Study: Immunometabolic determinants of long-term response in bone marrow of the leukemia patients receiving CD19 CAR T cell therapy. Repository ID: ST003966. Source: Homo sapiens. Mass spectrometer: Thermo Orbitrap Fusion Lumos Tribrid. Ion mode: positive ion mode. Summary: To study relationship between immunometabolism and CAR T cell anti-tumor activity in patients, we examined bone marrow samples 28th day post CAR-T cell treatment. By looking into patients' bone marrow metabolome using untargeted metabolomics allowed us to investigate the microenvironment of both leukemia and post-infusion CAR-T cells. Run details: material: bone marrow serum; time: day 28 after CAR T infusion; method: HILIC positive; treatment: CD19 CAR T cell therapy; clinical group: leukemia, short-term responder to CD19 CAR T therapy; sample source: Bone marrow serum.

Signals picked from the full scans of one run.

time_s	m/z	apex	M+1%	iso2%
70	647.5129	5.4e5	-	-
70	235.1470	1.6e6	-	-
70	238.1895	1.3e6	-	-
70	235.1385	9.0e5	-	-
70	124.9997	5.2e5	-	-
71	235.2186	1.6e6	-	-
71	126.1364	7.8e5	-	-
71	80.1310	5.8e5	-	-
72	480.3446	1.8e6	-	-
72	542.3236	1.7e6	-	-
72	570.3543	9.9e5	-	-
72	98.9841	5.6e5	-	-
72	508.3753	5.5e5	-	-
73	177.0394	4.4e5	-	-
73	137.0596	7.3e5	-	-
73	217.0168	6.6e5	-	-
74	124.0869	2.0e6	-	-
74	100.0756	1.3e6	-	-
74	238.1902	4.1e5	-	-
74	198.1277	1.7e6	23	-
74	384.7719	5.9e5	-	-
75	240.1808	2.5e5	-	-
75	300.1340	4.0e5	-	-
76	288.2535	1.7e6	-	-
76	199.1693	1.1e6	-	-
76	181.1588	1.1e6	-	-
76	235.2065	7.8e5	-	-
76	203.0620	4.8e5	-	-
76	286.1440	3.5e5	-	-
76	248.1283	2.4e5	-	-
76	146.9803	2.3e5	-	-
76	124.0756	1.9e5	-	-
77	104.9923	3.7e5	-	-
77	234.1345	4.3e5	-	-
78	271.1442	1.4e6	20	-
78	211.1230	6.7e5	-	-
78	342.2486	4.2e5	-	-
78	109.0760	3.3e5	-	-
78	241.0972	1.5e6	-	-
78	253.0971	1.3e6	-	-
78	225.1024	1.2e6	-	-
78	301.1184	1.2e6	-	-
78	478.1971	4.9e5	-	-
78	197.1072	3.3e5	-	-
78	257.1289	3.1e5	-	-
79	118.0651	1.1e6	-	-
79	445.1775	9.2e5	-	-
79	109.1011	7.2e5	-	-
79	497.4197	3.7e5	-	-
79	100.0756	1.9e6	-	-
79	91.0542	1.7e6	-	-
79	592.4937	1.0e6	-	-
79	313.2739	8.7e5	-	-
79	153.1274	5.1e5	-	-
79	346.2224	5.1e5	-	-
79	619.4902	4.8e5	-	-
79	494.3916	4.2e5	-	-
79	97.1012	3.5e5	-	-
79	211.1693	3.4e5	-	-
79	218.1543	2.9e5	-	-
80	171.1379	5.4e5	-	-
80	175.1482	5.0e5	-	-
80	459.3836	3.5e5	-	-
80	335.2794	3.4e5	-	-
80	125.0961	3.3e5	-	-
80	202.1800	3.3e5	-	-
80	253.0203	3.2e5	-	-
80	251.1851	3.0e5	-	-
80	555.4424	2.9e5	-	-
80	267.1425	2.6e5	-	-
80	150.0994	2.5e5	-	-
81	561.4871	1.5e6	55	-
81	573.4513	8.2e5	45	-
81	547.4356	8.1e5	-	-
81	123.1168	5.1e5	-	-
81	529.4248	4.8e5	-	-
81	235.2420	4.4e5	-	-
81	280.1543	4.1e5	-	-
81	139.1117	3.9e5	-	-
81	93.0698	3.8e5	-	-
81	137.0961	3.5e5	-	-
81	79.0542	2.5e5	-	-
81	145.1012	2.2e5	-	-
81	84.0808	1.9e5	-	-
81	415.3572	1.9e6	25	-
81	557.4565	1.7e6	-	-
81	449.3626	1.7e6	33	-
81	610.5040	1.3e6	46	-
81	493.3886	1.3e6	-	-
81	315.2531	1.2e6	-	-
81	389.3414	1.1e6	35	-
81	421.3316	1.1e6	-	-
81	475.3779	1.0e6	33	-
81	261.2213	9.0e5	-	-
81	533.2546	8.9e5	-	-
81	291.2321	8.4e5	-	-
81	591.4612	7.6e5	-	-
81	451.3781	7.5e5	-	-
81	558.4725	7.2e5	-	-
81	121.1011	6.6e5	-	-
81	163.1481	5.8e5	-	-
81	510.4154	5.3e5	-	-
81	433.3313	5.1e5	-	-
81	123.0804	5.0e5	-	-
81	147.1168	4.9e5	-	-
81	617.4746	4.8e5	-	-
81	421.3677	4.8e5	-	-
81	293.2479	4.7e5	-	-
81	413.3418	4.5e5	-	-
81	265.2163	3.6e5	-	-
81	345.2785	3.5e5	-	-
81	419.3885	3.3e5	-	-
81	608.4891	3.2e5	-	-
81	575.2557	2.8e5	-	-
81	515.3714	2.7e5	-	-
82	403.3571	2.0e6	30	-
82	225.1850	1.8e6	-	-
82	207.1743	1.7e6	-	-
82	266.1387	1.5e6	-	-
82	295.2270	1.4e6	24	-
82	109.1011	1.3e6	-	-
82	81.0698	1.3e6	-	-
82	189.1638	1.1e6	-	-
82	105.0698	1.0e6	-	-
82	419.3521	1.0e6	36	-
82	439.3420	9.9e5	-	-
82	482.3840	8.5e5	42	-
82	161.1324	8.2e5	-	-
82	197.1900	8.1e5	-	-
82	377.3415	6.7e5	-	-
82	119.0855	6.5e5	-	-
82	463.3782	6.2e5	-	-
82	484.3999	6.1e5	-	-
82	403.3207	6.1e5	-	-
82	455.3733	6.0e5	-	-
82	243.1954	5.3e5	-	-
82	135.1168	5.2e5	-	-
82	193.1588	5.2e5	-	-
82	293.2112	4.7e5	-	-
82	453.3573	4.7e5	-	-
82	97.0648	4.5e5	-	-
82	79.0416	4.5e5	-	-
82	536.4310	4.3e5	-	-
82	457.3678	3.8e5	-	-
82	261.2061	3.7e5	-	-
82	118.0861	3.5e5	-	-
82	243.1827	3.2e5	-	-
82	363.3258	3.1e5	-	-
82	321.2793	2.9e5	-	-
82	115.0542	2.7e5	-	-
82	447.3470	2.0e6	38	-
82	491.3729	1.3e6	34	-
82	431.3521	1.1e6	36	-
82	401.3415	8.3e5	-	-
82	445.3312	7.2e5	-	-
82	80.0494	7.1e5	-	-
82	133.1011	6.0e5	-	-
82	567.4615	5.8e5	-	-
82	419.3157	5.8e5	-	-
82	417.3365	5.2e5	-	-
82	489.3572	5.2e5	-	-
82	531.4417	4.9e5	-	-
82	305.2478	4.8e5	-	-
82	197.1537	4.8e5	-	-
82	386.2751	4.7e5	-	-
82	241.1797	4.7e5	-	-
82	508.3999	4.6e5	-	-
82	307.2633	4.6e5	-	-
82	106.0651	4.6e5	-	-
82	431.3154	4.3e5	-	-
82	568.4654	4.2e5	-	-
82	538.4186	3.9e5	-	-
82	551.4669	3.6e5	-	-
82	205.1587	3.6e5	-	-
82	395.2063	3.3e5	-	-
82	173.1325	3.3e5	-	-
82	589.4459	3.3e5	-	-
82	243.2106	3.2e5	-	-
82	461.3623	3.2e5	-	-
82	191.1431	2.9e5	-	-
82	446.1807	2.5e5	-	-
82	135.0805	2.3e5	-	-
82	167.1430	2.2e5	-	-
82	155.1066	2.0e5	-	-
83	576.4704	1.6e6	-	-
83	463.3418	1.5e6	25	-
83	495.4042	1.3e6	37	-
83	429.3363	1.0e6	-	-
83	179.1431	9.1e5	-	-
83	499.3787	7.6e5	-	-
83	549.4509	5.5e5	37	-
83	107.0855	5.5e5	-	-
83	437.3262	4.7e5	-	-
83	391.2843	4.4e5	-	-
83	177.0910	4.1e5	-	-
83	249.1600	4.1e5	-	-
83	507.3669	4.1e5	-	-
83	512.4307	4.0e5	-	-
83	393.3000	3.9e5	-	-
83	131.0855	3.8e5	-	-
